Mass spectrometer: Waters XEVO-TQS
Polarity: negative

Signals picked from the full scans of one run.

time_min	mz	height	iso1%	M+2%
4.63	388.272	3.0e7	-	-
4.63	222.596	2.9e7	-	-
4.63	305.500	2.9e7	-	-
4.63	632.156	2.7e7	-	-
4.63	222.532	2.6e7	-	-
4.63	223.301	2.6e7	-	-
4.63	634.524	2.5e7	-	-
4.63	388.336	2.3e7	-	-
4.63	305.948	2.2e7	-	-
4.63	305.884	2.2e7	-	-
4.63	305.564	2.1e7	-	-
4.63	552.464	2.0e7	-	-
4.63	305.628	2.0e7	-	-
4.63	305.756	2.0e7	-	-
4.63	305.692	2.0e7	-	-
4.63	222.468	2.0e7	-	-
4.63	306.012	1.9e7	-	-
4.63	470.401	1.9e7	-	-
4.63	798.319	1.8e7	-	-
4.63	634.844	1.8e7	-	-
4.63	306.076	1.8e7	-	-
4.63	634.780	1.8e7	-	-
4.63	305.820	1.7e7	-	-
4.63	552.976	1.7e7	-	-
4.63	223.365	1.7e7	-	-
4.63	552.720	1.7e7	-	-
4.63	306.204	1.6e7	-	-
4.63	552.912	1.6e7	-	-
4.63	635.036	1.5e7	-	-
4.63	388.400	1.5e7	-	-
4.63	553.104	1.5e7	-	-
4.63	388.464	1.4e7	-	-
4.63	386.224	1.3e7	-	-
4.63	142.122	1.3e7	-	-
4.63	470.593	1.3e7	-	-
4.63	388.912	1.3e7	-	-
4.63	141.738	1.2e7	-	-
4.63	142.058	1.2e7	-	-
4.63	388.528	1.2e7	-	-
4.63	141.866	1.2e7	-	-
4.63	388.656	1.2e7	-	-
4.67	550.352	1.3e8	-	-
4.67	550.416	1.3e8	-	-
4.67	551.248	1.3e8	-	-
4.67	551.312	1.3e8	-	-
4.67	633.180	1.3e8	-	-
4.67	796.527	1.3e8	-	-
4.67	796.591	1.3e8	-	-
4.67	796.655	1.3e8	-	-
4.67	796.719	1.3e8	-	-
4.67	796.783	1.3e8	-	-
4.67	796.847	1.3e8	-	-
4.67	796.911	1.3e8	-	-
4.67	140.713	1.3e8	-	-
4.67	796.463	1.3e8	-	-
4.67	714.534	1.3e8	-	-
4.67	714.598	1.3e8	-	-
4.67	714.662	1.3e8	-	-
4.67	714.854	1.3e8	-	-
4.67	714.918	1.3e8	-	-
4.67	714.982	1.3e8	-	-
4.67	715.046	1.3e8	-	-
4.67	715.110	1.3e8	-	-
4.67	714.406	1.3e8	-	-
4.67	715.238	1.3e8	-	-
4.67	715.174	1.3e8	-	-
4.67	714.342	1.3e8	-	-
4.67	715.302	1.3e8	-	-
4.67	796.399	1.3e8	-	-
4.67	714.278	1.3e8	-	-
4.67	796.975	1.3e8	-	-
4.67	797.039	1.3e8	-	-
4.67	386.352	1.3e8	-	-
4.67	551.376	1.3e8	-	-
4.67	796.335	1.2e8	-	-
4.67	715.366	1.2e8	-	-
4.67	797.103	1.2e8	-	-
4.67	797.167	1.1e8	-	-
4.67	714.214	1.1e8	-	-
4.67	796.271	1.1e8	-	-
4.67	715.430	9.8e7	-	-
4.67	633.436	9.4e7	-	-
4.67	797.231	9.4e7	-	-
4.67	551.440	9.2e7	-	-
4.67	715.494	8.5e7	-	-
4.67	715.558	8.3e7	-	-
4.67	715.622	8.3e7	-	-
4.67	551.504	8.2e7	-	-
4.67	797.295	7.8e7	-	-
4.67	633.628	7.4e7	-	-
4.67	633.564	7.4e7	-	-
4.67	633.692	7.2e7	-	-
4.67	551.632	7.2e7	-	-
4.67	796.207	7.2e7	-	-
4.67	715.750	7.0e7	-	-
4.67	715.814	7.0e7	-	-
4.67	715.942	6.8e7	-	-
4.67	715.686	6.8e7	-	-
4.67	715.878	6.8e7	-	-
4.67	551.888	6.5e7	-	-
4.67	633.756	6.4e7	-	-
4.67	551.824	6.3e7	-	-
4.67	797.359	6.2e7	-	-
4.67	551.696	6.2e7	-	-
4.67	551.760	6.1e7	-	-
4.67	714.150	5.9e7	-	-
4.67	716.070	5.7e7	-	-
4.67	387.568	5.7e7	-	-
4.67	716.006	5.7e7	-	-
4.67	552.016	5.6e7	-	-
4.67	634.076	5.5e7	-	-
4.67	797.423	5.4e7	-	-
4.67	552.080	5.2e7	-	-
4.67	716.134	5.1e7	-	-
4.67	797.487	4.9e7	-	-
4.67	552.144	4.7e7	-	-
4.67	797.679	4.7e7	-	-
4.67	797.615	4.7e7	-	-
4.67	797.871	4.7e7	-	-
4.67	634.140	4.6e7	-	-
4.67	796.143	4.6e7	-	-
4.67	552.208	4.4e7	-	-
4.67	388.016	4.3e7	-	-
4.67	797.551	4.3e7	-	-
4.67	797.743	4.3e7	-	-
4.67	634.204	4.2e7	-	-
4.67	716.198	4.1e7	-	-
4.67	797.807	3.9e7	-	-
4.67	797.935	3.6e7	-	-
4.67	797.999	3.6e7	-	-
4.67	716.262	3.5e7	-	-
4.67	798.063	3.3e7	-	-
4.67	716.326	3.2e7	-	-
4.67	634.332	2.9e7	-	-
4.67	634.396	2.8e7	-	-
4.67	552.336	2.8e7	-	-
4.67	716.390	2.8e7	-	-
4.67	798.127	2.8e7	-	-
4.67	468.225	2.7e7	-	-
4.67	798.191	2.5e7	-	-
4.67	716.454	2.4e7	-	-
4.67	716.518	2.3e7	-	-
4.67	634.460	2.2e7	-	-
4.67	716.902	2.2e7	-	-
4.67	716.646	2.2e7	-	-
4.67	798.255	2.2e7	-	-
4.67	716.582	2.1e7	-	-
4.67	552.400	2.1e7	-	-
4.67	634.908	2.1e7	-	-
4.67	716.966	2.1e7	-	-
4.67	716.710	2.1e7	-	-
4.67	634.588	2.0e7	-	-
4.67	716.774	1.9e7	-	-
4.67	634.716	1.9e7	-	-
4.67	717.094	1.9e7	-	-
4.67	634.652	1.9e7	-	-
4.67	716.838	1.9e7	-	-
4.67	552.784	1.7e7	-	-
4.67	717.030	1.6e7	-	-
4.67	552.848	1.6e7	-	-
4.67	552.592	1.6e7	-	-
4.67	552.528	1.6e7	-	-
4.67	798.639	1.5e7	-	-
4.67	553.040	1.5e7	-	-
4.67	552.656	1.4e7	-	-
4.67	796.079	1.4e7	-	-
4.67	306.268	1.4e7	-	-
4.67	717.158	1.3e7	-	-
4.67	470.850	1.3e7	-	-
4.67	798.831	1.3e7	-	-
4.67	798.767	1.3e7	-	-
4.67	388.848	1.2e7	-	-
4.76	820.849	1.6e7	-	-
4.76	738.857	1.6e7	-	-
4.76	820.465	1.5e7	-	-
4.76	821.041	1.4e7	-	-
4.76	820.593	1.3e7	-	-
4.76	820.785	1.3e7	-	-
4.76	820.913	1.3e7	-	-
4.76	820.401	1.3e7	-	-
4.76	820.657	1.3e7	-	-
4.76	820.529	1.3e7	-	-
4.76	656.735	1.2e7	-	-
4.76	738.601	1.2e7	-	-
4.76	820.977	1.2e7	-	-
4.76	820.721	1.2e7	-	-
5.07	115.104	2.4e7	-	-
5.11	203.582	2.1e7	-	-
5.11	206.079	1.5e7	-	-
5.11	205.567	1.5e7	-	-
5.11	205.503	1.5e7	-	-
5.16	114.976	2.7e7	-	-
5.16	115.040	2.6e7	-	-
5.16	114.656	2.5e7	-	-
5.16	204.030	2.2e7	-	-
5.16	205.887	2.0e7	-	-
5.16	114.528	1.8e7	-	-
5.16	114.464	1.6e7	-	-
5.16	216.642	1.4e7	-	-
5.20	114.848	2.5e7	-	-
